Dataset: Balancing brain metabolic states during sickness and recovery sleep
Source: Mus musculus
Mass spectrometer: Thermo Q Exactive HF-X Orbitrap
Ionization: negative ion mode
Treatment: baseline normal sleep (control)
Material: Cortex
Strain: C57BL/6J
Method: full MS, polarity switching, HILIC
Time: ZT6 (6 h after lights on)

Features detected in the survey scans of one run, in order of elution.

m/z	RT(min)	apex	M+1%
121.0294	24.48	4.3e6	-
93.0345	24.48	3.8e6	-
101.0243	24.48	5.3e5	-
76.9700	24.48	3.3e5	-
107.0362	24.52	9.0e5	-
121.0518	24.52	3.6e5	-
101.0243	24.58	5.1e5	6
89.0244	24.60	1.6e6	-
91.0301	24.60	4.5e5	-
82.0410	24.61	4.2e5	-
93.0345	24.63	3.7e6	-
87.0451	24.63	3.5e6	-
143.1076	24.63	3.1e6	-
129.0920	24.63	2.5e6	-
73.0295	24.63	2.1e6	-
128.0352	24.63	1.7e6	-
165.0192	24.63	4.3e5	-
101.0607	24.65	4.1e6	-
135.9450	24.71	6.9e5	-
157.1233	24.73	4.4e6	-
93.0345	24.73	3.9e6	-
87.0451	24.73	3.7e6	-
138.0196	24.73	3.5e6	-
143.1076	24.73	3.3e6	-
283.2641	24.73	2.2e6	-
128.0352	24.73	1.9e6	-
112.9855	24.73	9.7e5	-
73.0295	24.75	2.1e6	-
96.9696	24.75	1.4e6	-
84.0091	24.75	1.2e6	-
121.0294	24.79	4.4e6	-
106.0410	24.79	3.8e6	-
91.0301	24.79	4.4e5	-
163.0624	24.79	2.8e5	-
129.0920	24.80	2.5e6	-
89.0244	24.86	1.5e6	-
151.0400	24.86	6.5e5	-
85.0295	24.88	8.2e5	-
73.0295	24.90	2.2e6	-
101.0608	24.94	4.3e6	-
